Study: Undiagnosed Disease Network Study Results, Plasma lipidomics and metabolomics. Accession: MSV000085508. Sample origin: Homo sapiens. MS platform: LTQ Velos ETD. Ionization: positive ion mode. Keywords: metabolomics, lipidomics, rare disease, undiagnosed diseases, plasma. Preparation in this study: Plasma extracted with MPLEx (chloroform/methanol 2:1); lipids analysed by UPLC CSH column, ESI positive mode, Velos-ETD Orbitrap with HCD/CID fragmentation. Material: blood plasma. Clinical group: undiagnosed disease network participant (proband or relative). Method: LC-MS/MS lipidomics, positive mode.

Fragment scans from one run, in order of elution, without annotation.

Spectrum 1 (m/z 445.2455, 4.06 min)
120.898 6
138.993 18
145.105 18
153.136 8
179.036 17
193.802 7
265.892 7
300.144 41
316.858 34
326.852 19
356.900 64
375.749 8
380.464 7
399.326 9
405.792 100
409.309 11
415.784 42
427.324 13

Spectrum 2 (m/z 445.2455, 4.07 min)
222.164 5
295.208 4
313.369 4
329.236 4
333.244 7
343.298 4
349.249 5
357.120 7
385.374 20
387.201 8
399.399 8
403.369 6
409.319 33
422.899 4
426.434 12
427.280 100
428.970 61
437.005 5

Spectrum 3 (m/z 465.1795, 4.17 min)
331.084 5
387.116 65
409.062 43
433.087 100

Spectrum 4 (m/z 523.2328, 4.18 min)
279.239 3
321.153 5
403.258 3
465.125 100
479.232 4
504.797 12
505.419 11

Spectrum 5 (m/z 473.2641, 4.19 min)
269.139 8
341.168 9
357.249 10
371.031 6
377.279 12
389.298 5
409.098 15
410.094 6
411.217 5
413.216 12
415.096 8
417.138 7
427.378 7
431.930 8
437.218 47
449.731 5
455.242 100
456.209 9

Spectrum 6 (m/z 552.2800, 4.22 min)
239.226 4
283.176 4
327.238 14
409.234 4
432.000 5
465.131 100
467.244 4
494.070 9
516.102 6
524.811 5
533.396 12
534.457 13
535.315 4
543.921 3

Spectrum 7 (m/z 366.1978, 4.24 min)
277.952 6
279.093 100
316.858 20
326.855 12
342.822 4
356.922 8

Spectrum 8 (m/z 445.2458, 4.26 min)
91.005 9
122.015 10
176.088 9
179.036 14
300.144 19
311.927 8
316.859 22
326.847 12
349.857 8
356.901 35
374.012 8
405.792 49
415.784 22
423.898 9
427.320 10
445.244 100

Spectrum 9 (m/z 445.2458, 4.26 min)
257.102 4
279.228 5
313.024 6
329.348 8
371.262 8
383.075 4
385.155 13
387.008 8
391.346 10
403.199 5
409.115 7
409.925 5
413.160 4
417.314 5
427.222 100
428.107 5
429.107 56
436.780 14

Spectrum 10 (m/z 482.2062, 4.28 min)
98.044 21
189.898 21
203.078 24
339.252 100
389.454 27
409.119 30
424.231 21
470.910 22
478.289 24

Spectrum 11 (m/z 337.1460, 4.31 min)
279.093 100
314.839 3

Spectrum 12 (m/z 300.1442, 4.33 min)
106.059 6
123.093 4
136.002 4
153.085 5
155.003 6
163.166 5
224.092 4
234.179 8
237.033 7
239.109 6
240.156 7
241.158 6
243.188 6
253.201 13
254.224 15
268.039 4
282.045 27
283.140 100

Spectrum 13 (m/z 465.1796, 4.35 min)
331.191 5
387.197 63
409.116 32
433.137 100

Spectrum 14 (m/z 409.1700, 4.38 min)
331.069 62
377.036 100
390.264 4
391.246 9

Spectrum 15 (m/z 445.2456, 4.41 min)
153.070 9
176.935 9
212.938 8
230.899 10
241.141 9
269.245 9
315.160 9
318.199 13
341.187 9
359.193 15
363.802 8
385.310 49
389.330 11
399.393 25
409.332 26
423.678 19
427.321 100
429.148 47

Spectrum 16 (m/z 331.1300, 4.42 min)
82.999 7
101.029 3
174.988 68
181.108 6
207.119 3
227.010 10
231.066 43
275.073 100
313.260 8

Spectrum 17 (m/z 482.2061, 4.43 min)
92.011 12
99.101 12
110.921 11
111.123 15
115.057 11
159.800 12
197.856 11
212.892 13
312.090 14
339.251 100
340.257 13
366.189 12
391.325 12
406.089 12
433.150 22

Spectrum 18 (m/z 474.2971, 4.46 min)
331.211 5
387.209 100
389.412 4
413.299 4
414.308 6
416.168 6
418.256 6
437.319 12
438.371 10
455.310 23
456.410 25
457.363 17
462.548 3
465.766 4

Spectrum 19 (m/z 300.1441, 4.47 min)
117.931 12
135.018 14
137.075 15
155.034 14
216.189 25
225.074 14
226.118 19
228.124 11
239.145 27
240.147 17
241.118 16
250.294 72
257.185 10
258.217 16
267.843 26
272.231 28
282.314 46
283.268 100

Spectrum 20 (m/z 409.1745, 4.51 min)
117.084 8
123.020 5
147.156 7
175.120 14
233.177 25
235.253 9
280.265 5
331.165 39
335.219 6
349.134 16
353.045 7
361.135 5
363.314 7
372.251 6
373.393 7
377.069 100
390.320 48
391.292 62

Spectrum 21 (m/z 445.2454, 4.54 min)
191.046 6
244.176 4
271.115 36
301.293 22
331.239 11
341.198 22
353.208 22
359.251 10
360.320 11
382.242 20
385.292 11
399.408 17
427.434 100
428.242 46
429.184 23

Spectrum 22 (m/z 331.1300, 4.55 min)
83.046 8
174.999 64
181.035 6
227.130 9
231.130 45
275.083 100
313.229 4

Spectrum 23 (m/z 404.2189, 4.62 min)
126.918 5
176.857 6
210.177 6
219.901 8
237.910 100
247.905 54
248.169 5
266.946 6
300.768 5
316.019 8
331.114 8
336.909 12
349.072 6
354.924 44
381.870 8

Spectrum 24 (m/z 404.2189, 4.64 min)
149.196 7
220.004 10
259.173 9
264.223 11
277.180 14
284.152 8
291.309 7
306.090 9
306.882 25
333.382 12
346.086 11
363.061 7
364.138 19
367.149 7
385.412 24
386.272 100
387.216 68
390.376 7

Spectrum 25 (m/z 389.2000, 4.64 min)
332.134 28
333.136 100
389.199 32

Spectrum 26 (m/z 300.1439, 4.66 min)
151.873 6
155.151 17
167.019 7
178.094 6
186.131 13
186.919 11
194.052 6
209.224 9
214.978 8
234.176 14
237.250 18
240.041 9
242.277 6
257.930 6
265.326 7
266.082 7
280.007 6
283.245 100

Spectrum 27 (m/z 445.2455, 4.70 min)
122.027 9
179.142 13
191.087 12
210.947 5
245.151 23
300.274 14
319.179 10
325.120 13
329.217 5
333.106 20
360.805 10
373.272 9
409.338 14
413.263 6
418.928 12
427.386 100
429.063 58
436.806 29

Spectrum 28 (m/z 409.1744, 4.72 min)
209.114 11
214.984 11
217.179 11
275.289 11
292.119 9
324.116 7
331.099 45
340.177 8
349.237 12
351.263 8
366.370 7
373.323 22
374.308 7
375.275 8
377.149 21
390.335 20
391.269 100
392.819 9

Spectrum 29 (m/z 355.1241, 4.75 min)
94.997 10
175.017 11
187.205 15
189.216 9
198.982 13
229.249 12
231.274 10
255.224 29
277.206 24
293.102 13
295.369 35
296.240 12
297.061 9
299.199 23
309.374 17
313.292 17
337.366 100
345.865 12

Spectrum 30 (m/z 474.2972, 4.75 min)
123.116 25
164.005 21
187.071 29
226.192 20
227.840 27
251.296 22
296.863 24
331.132 100
359.937 21
376.829 30
384.267 24
385.177 25
387.190 37
405.787 71
413.337 32
415.785 43
455.353 53
472.745 21

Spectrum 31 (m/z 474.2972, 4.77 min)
122.959 9
329.193 8
371.129 9
387.242 67
402.350 11
409.297 13
413.336 16
417.131 12
427.317 16
428.662 9
437.262 35
438.282 34
439.247 23
455.260 98
456.282 100
457.233 64
465.118 13
465.722 14

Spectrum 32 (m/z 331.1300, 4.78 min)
83.114 10
145.087 5
174.938 52
180.927 9
185.965 9
208.187 12
227.022 9
231.001 32
243.087 6
252.863 6
255.049 4
271.216 7
273.159 4
274.960 100
285.272 4
298.793 7
313.192 38
314.093 5

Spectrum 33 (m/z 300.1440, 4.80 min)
79.070 8
168.082 14
177.114 24
190.214 7
199.837 20
211.139 13
222.237 15
239.221 17
240.065 40
242.127 8
254.237 26
255.197 8
256.179 10
258.268 19
265.310 8
268.214 13
282.235 100
283.162 77

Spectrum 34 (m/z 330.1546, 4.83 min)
145.081 6
186.039 27
206.982 100
231.053 6
253.109 7
266.229 21
268.218 50
269.187 18
270.131 9
272.150 18
284.290 5
295.114 5
297.193 6
302.830 7
311.085 17
312.133 28
313.110 19
320.870 10

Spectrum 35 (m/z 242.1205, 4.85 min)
109.150 6
137.148 8
145.076 3
154.073 4
169.103 8
182.095 41
189.120 7
196.171 5
197.088 11
198.138 12
205.011 3
206.206 8
207.170 12
210.190 6
214.109 10
223.151 20
224.199 100
225.212 30

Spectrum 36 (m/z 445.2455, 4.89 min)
138.993 13
145.105 15
179.035 17
300.145 31
316.858 32
326.854 16
343.131 7
356.901 50
356.992 83
357.996 10
375.003 89
376.003 10
384.997 21
387.782 8
405.790 87
415.785 34
427.321 11
445.244 100

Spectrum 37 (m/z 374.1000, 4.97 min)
138.951 6
140.100 4
140.918 50
313.108 15
314.058 100
342.029 3

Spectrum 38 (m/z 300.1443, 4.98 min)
71.106 10
90.085 14
137.072 10
167.821 14
170.015 9
175.923 10
197.171 19
224.938 9
228.126 8
237.112 23
238.949 22
244.136 23
245.979 10
254.169 27
255.020 13
265.261 25
282.102 100
283.078 95

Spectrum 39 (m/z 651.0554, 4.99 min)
356.992 92
375.003 100
384.998 20
651.056 47

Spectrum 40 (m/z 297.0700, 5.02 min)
153.020 7
165.196 6
170.093 4
191.154 17
197.030 6
209.191 65
233.231 14
237.063 7
251.159 11
261.168 7
279.302 100
281.217 8

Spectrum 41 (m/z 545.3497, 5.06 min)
93.022 3
96.080 9
356.990 7
357.993 5
358.990 57
359.993 77
375.002 7
376.007 7
377.001 67
378.004 100
379.003 3
386.995 12
388.000 20
485.096 5

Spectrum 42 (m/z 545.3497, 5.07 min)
357.188 12
359.051 30
360.012 23
360.960 16
409.149 9
423.353 11
424.852 10
460.066 12
483.260 10
485.118 40
487.222 17
501.231 23
509.140 11
510.279 12
513.322 9
517.843 10
526.477 19
527.396 100

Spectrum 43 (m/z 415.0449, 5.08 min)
356.992 92
375.003 100
384.998 21
415.045 38

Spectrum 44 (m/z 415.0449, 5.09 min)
131.126 7
133.023 8
225.200 6
256.278 6
285.266 9
341.184 7
353.945 7
355.160 15
356.248 9
357.131 85
358.092 6
359.210 8
369.322 10
374.428 7
375.111 9
379.430 17
396.336 44
397.312 100

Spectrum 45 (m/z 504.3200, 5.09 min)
227.926 9
237.921 4
356.991 10
375.003 9
375.172 14
415.045 9
431.235 16
445.925 100
446.928 19
463.935 31
464.939 5
487.297 8

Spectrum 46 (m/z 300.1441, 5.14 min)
111.110 15
125.017 11
141.133 8
141.902 12
176.129 9
222.058 4
224.950 6
229.909 17
238.185 5
239.105 4
240.081 11
241.010 9
244.130 18
259.110 4
265.308 14
272.127 4
282.208 100
283.105 46

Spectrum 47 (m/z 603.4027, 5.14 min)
133.085 7
155.011 22
164.929 6
269.227 18
287.237 40
326.844 13
331.088 100
336.833 7
361.275 11
441.235 7
445.925 66
446.927 11
463.936 17
505.322 11
513.964 7
534.856 20
552.868 39
553.869 8

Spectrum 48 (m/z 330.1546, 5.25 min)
123.046 3
145.057 5
165.044 5
171.075 3
184.952 4
186.037 21
207.110 100
258.219 3
270.281 7
271.304 5
272.282 4
284.211 4
289.203 6
295.127 4
303.035 6
312.219 8
313.200 17
321.116 4

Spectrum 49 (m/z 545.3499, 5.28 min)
228.084 13
244.974 17
283.092 11
311.141 9
323.135 9
447.116 14
457.079 9
478.325 9
485.056 30
486.129 15
487.268 9
491.238 13
503.204 10
518.801 8
526.584 20
527.516 100
528.364 13
536.656 16

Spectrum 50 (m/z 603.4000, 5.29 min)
151.147 6
155.011 49
175.149 7
189.164 12
203.180 14
230.792 5
242.085 5
259.243 12
269.227 47
287.237 100
303.095 8
317.063 13
331.088 87
361.274 37
415.743 7
441.239 33
519.891 5
546.633 5

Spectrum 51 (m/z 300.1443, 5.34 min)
93.130 4
95.123 6
99.105 12
105.977 8
168.198 17
176.079 6
222.785 4
225.265 6
227.105 4
230.089 4
240.019 7
254.301 14
256.199 9
258.263 10
267.258 5
277.755 10
282.315 100
283.255 54

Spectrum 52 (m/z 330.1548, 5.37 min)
145.099 7
186.079 14
187.044 4
207.045 100
258.099 5
268.327 54
269.235 17
270.174 4
271.197 5
272.130 13
288.355 5
295.120 6
298.137 5
311.301 10
312.273 13
313.202 15
314.124 7
321.109 8

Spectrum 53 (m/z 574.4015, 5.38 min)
120.982 8
133.085 6
147.160 6
184.074 18
186.897 6
271.847 7
316.856 15
318.856 19
377.200 9
379.079 7
400.774 7
407.789 100
413.329 8
415.787 10
417.784 47
455.184 16
485.896 22
534.787 10

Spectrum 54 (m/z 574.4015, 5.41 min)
229.186 16
343.053 13
357.275 13
414.733 20
440.345 12
455.208 14
487.156 22
488.096 12
488.932 18
513.953 17
516.334 13
538.694 25
541.350 14
547.504 20
555.389 43
556.411 100
557.345 68
565.308 25

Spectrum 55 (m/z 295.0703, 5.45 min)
99.030 4
115.104 4
123.063 7
137.114 4
153.127 6
154.903 6
159.178 5
179.208 4
217.072 4
221.230 5
237.196 7
250.910 6
253.223 4
259.223 13
260.255 4
276.093 9
277.215 100
278.299 4

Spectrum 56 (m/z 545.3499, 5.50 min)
220.904 18
270.243 17
297.191 9
413.375 27
420.338 10
429.349 9
430.370 11
446.126 10
457.471 24
485.209 15
487.250 28
501.278 17
506.287 12
509.380 23
511.292 13
513.457 9
527.333 100
528.271 17

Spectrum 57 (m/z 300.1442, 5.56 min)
125.100 14
138.065 12
162.920 6
167.959 24
196.154 18
197.172 9
205.211 11
222.925 11
224.140 7
227.195 7
236.981 16
240.212 21
241.094 17
242.953 23
244.012 7
281.308 6
282.312 66
283.204 100

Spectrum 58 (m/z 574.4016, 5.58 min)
110.087 11
234.202 11
249.990 12
254.774 12
280.109 12
281.047 14
318.860 19
359.197 13
364.804 12
384.848 13
407.790 100
417.784 48
449.671 12
455.186 31
466.103 12
485.904 14
521.438 14
532.388 19

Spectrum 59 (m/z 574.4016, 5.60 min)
453.356 24
455.260 49
457.827 25
476.655 24
487.262 22
509.414 16
511.298 29
514.336 29
515.467 17
516.352 15
529.542 15
537.400 15
539.276 36
541.391 20
542.461 32
555.446 96
556.350 100
557.237 39

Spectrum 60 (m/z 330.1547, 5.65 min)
124.088 5
144.979 9
165.124 5
185.935 26
187.000 8
207.067 100
253.900 5
255.129 5
258.102 8
268.173 76
269.256 28
270.117 5
271.910 9
295.031 5
302.100 5
311.055 7
312.146 22
313.076 36

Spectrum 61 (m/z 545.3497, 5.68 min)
184.129 14
185.132 32
253.242 14
263.157 26
357.185 31
385.201 28
431.311 21
441.688 19
458.109 18
471.262 18
485.143 34
488.106 16
501.560 44
503.293 25
509.423 38
517.938 31
526.584 97
527.509 100

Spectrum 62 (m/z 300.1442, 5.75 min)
121.987 5
131.100 5
142.074 10
156.033 6
184.089 17
192.199 5
224.179 15
240.025 6
241.115 17
249.160 5
254.095 26
254.954 6
264.030 15
265.183 16
277.250 6
280.992 17
282.163 87
283.122 100

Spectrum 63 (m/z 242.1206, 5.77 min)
102.100 14
110.120 49
121.100 32
139.117 23
164.185 64
178.209 32
182.189 100
184.977 21
195.171 18
197.083 38
198.944 17
200.017 63
201.044 48
210.183 47
211.167 19
213.026 39
214.167 30
223.270 64

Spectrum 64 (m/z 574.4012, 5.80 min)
292.930 9
375.152 10
378.159 9
420.256 9
431.324 9
451.318 14
455.155 38
476.298 10
487.272 20
488.059 8
516.246 16
532.809 10
539.363 12
541.355 16
542.227 15
555.314 41
556.312 100
557.341 52

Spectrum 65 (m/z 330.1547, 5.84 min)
145.104 4
165.161 6
186.013 24
187.161 6
207.084 90
253.137 5
254.236 4
258.155 5
267.133 7
268.202 46
270.242 5
272.215 8
288.215 4
289.294 4
302.671 5
311.246 6
312.274 13
313.179 100

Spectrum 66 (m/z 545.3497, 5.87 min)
175.040 13
184.179 9
253.096 11
304.956 13
343.339 8
385.221 10
387.119 8
485.128 14
487.583 8
498.412 14
501.214 10
509.213 26
510.876 29
518.041 12
526.360 25
527.371 100
528.209 15
538.206 9

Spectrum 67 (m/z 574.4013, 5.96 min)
291.143 17
431.312 27
455.197 17
484.268 11
487.257 69
488.321 24
510.530 13
514.054 13
515.108 20
516.301 14
520.336 10
524.417 12
542.069 11
555.364 35
556.381 100
557.260 24
565.386 12
574.410 57

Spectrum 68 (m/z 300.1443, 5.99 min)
90.044 6
112.023 6
171.107 6
176.167 14
193.069 6
194.017 7
198.142 17
209.136 7
212.252 13
222.045 6
230.106 6
240.171 27
258.295 7
268.200 10
271.284 14
282.296 100
283.316 77
283.998 8

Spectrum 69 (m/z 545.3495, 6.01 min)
163.104 9
223.073 6
229.247 7
237.229 14
277.030 9
400.913 5
422.274 18
427.425 7
445.414 26
451.197 5
457.200 12
481.915 4
485.153 30
487.506 16
503.194 7
513.339 21
526.329 18
527.448 100

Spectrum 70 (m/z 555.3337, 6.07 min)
152.184 79
165.803 72
199.970 82
263.035 100
306.738 81
371.023 93
399.825 82

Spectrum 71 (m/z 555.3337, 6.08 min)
313.263 15
341.089 4
343.154 4
393.322 6
397.103 5
437.177 5
439.327 8
457.103 8
463.213 5
495.135 12
497.279 13
514.925 4
519.363 9
520.276 5
527.697 5
536.275 6
537.262 100
538.426 32

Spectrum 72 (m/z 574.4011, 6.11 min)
293.112 22
318.155 12
384.284 15
389.312 18
421.217 16
455.333 43
459.243 13
473.129 13
481.262 24
487.194 21
511.439 13
514.258 28
516.088 17
539.315 14
542.404 31
555.335 48
556.380 100
557.308 76

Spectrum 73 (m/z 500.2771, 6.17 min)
285.235 4
359.237 33
441.273 7
482.215 100
483.357 6

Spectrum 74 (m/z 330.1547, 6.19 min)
145.152 6
169.121 4
186.014 30
187.228 4
188.121 5
197.038 4
207.033 100
207.855 4
253.286 4
256.227 5
268.310 95
272.333 4
288.035 5
295.188 6
311.248 12
313.298 43
320.913 5
330.154 14
